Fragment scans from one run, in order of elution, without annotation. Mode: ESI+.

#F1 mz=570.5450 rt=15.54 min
"mass/charge","abundance"
"570.542","1000"
"496.425","142"
"272.313","830"
"225.157","369"
"207.180","35"
"172.170","36"
"158.207","27"
"151.072","35"
"149.052","70"
"137.050","44"
"135.031","80"
"123.057","49"
"121.032","34"

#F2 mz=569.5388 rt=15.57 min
"mass/charge","abundance"
"496.427","161"
"328.255","150"
"272.226","1000"
"271.216","32"
"254.242","220"
"225.128","448"
"207.082","49"
"172.118","34"
"163.042","35"
"158.059","31"
"152.988","31"
"151.054","35"
"148.942","58"
"137.007","50"
"134.987","103"
"123.013","53"
"120.974","39"

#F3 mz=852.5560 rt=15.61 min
"mass/charge","abundance"
"610.454","100"
"592.499","427"
"570.491","390"
"282.984","1000"

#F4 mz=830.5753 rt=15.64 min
"mass/charge","abundance"
"813.667","247"
"812.589","1000"
"809.261","141"
"793.906","125"
"787.643","136"
"786.572","121"
"784.908","106"
"772.203","239"
"745.661","151"
"718.467","130"
"698.598","103"
"695.151","230"
"689.356","117"
"685.425","316"
"645.468","714"
"603.403","159"
"591.324","109"
"588.306","312"
"570.590","899"
"493.971","247"
"423.356","124"
"416.140","226"

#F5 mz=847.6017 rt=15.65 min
"mass/charge","abundance"
"838.247","521"
"830.564","455"
"829.489","1000"
"821.605","628"
"812.435","346"
"787.754","912"
"785.759","524"
"783.940","356"
"774.746","615"
"771.296","527"
"763.444","515"
"759.584","385"
"661.429","383"
"660.240","361"
"655.327","870"
"615.334","422"
"605.459","406"
"563.327","406"
"461.212","388"
"459.355","355"
"287.163","463"
"282.250","510"

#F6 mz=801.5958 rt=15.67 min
"mass/charge","abundance"
"755.585","95"
"714.485","163"
"713.571","121"
"652.389","210"
"637.345","34"
"636.399","1000"
"635.420","488"
"634.428","134"
"607.408","281"
"606.582","44"
"592.372","52"
"523.248","172"
"463.275","38"
"222.067","36"
"219.133","69"
"184.095","181"

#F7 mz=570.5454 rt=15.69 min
"mass/charge","abundance"
"570.546","980"
"553.474","34"
"515.198","137"
"514.221","1000"
"513.219","158"
"496.551","88"
"458.166","107"
"273.262","41"
"272.282","769"
"254.297","147"
"225.161","376"
"207.265","30"
"149.175","42"
"137.141","50"
"135.037","96"
"123.155","50"
"121.105","35"

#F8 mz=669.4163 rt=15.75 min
"mass/charge","abundance"
"652.437","257"
"651.465","378"
"633.466","97"
"621.490","50"
"613.287","1000"
"611.449","494"
"610.754","127"
"609.626","66"
"587.103","82"
"581.401","45"
"575.370","80"
"525.546","46"
"493.859","51"
"407.304","43"
"402.453","54"
"383.338","56"
"379.256","47"
"371.238","67"
"367.157","58"
"333.292","79"
"312.055","56"
"223.198","73"

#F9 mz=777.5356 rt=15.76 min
"mass/charge","abundance"
"592.529","124"
"570.547","351"
"207.998","1000"
"120.966","145"
"110.021","32"

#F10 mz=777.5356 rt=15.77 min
"mass/charge","abundance"
"690.390","845"
"689.527","42"
"679.457","327"
"610.456","41"
"592.428","322"
"570.433","815"
"569.549","32"
"535.285","30"
"461.185","54"
"207.883","1000"

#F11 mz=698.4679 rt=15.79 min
"mass/charge","abundance"
"681.471","188"
"680.413","85"
"679.491","36"
"642.066","36"
"611.314","1000"

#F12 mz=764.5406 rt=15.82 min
"mass/charge","abundance"
"610.456","80"
"592.458","1000"
"570.436","851"
"522.271","38"
"194.885","990"

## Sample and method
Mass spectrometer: LTQ Velos ETD
Preparation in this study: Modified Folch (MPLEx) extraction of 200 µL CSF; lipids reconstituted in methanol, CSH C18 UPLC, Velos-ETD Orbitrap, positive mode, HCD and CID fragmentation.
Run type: pooled QC
Method: lipidomics LC-MS/MS positive mode
Study: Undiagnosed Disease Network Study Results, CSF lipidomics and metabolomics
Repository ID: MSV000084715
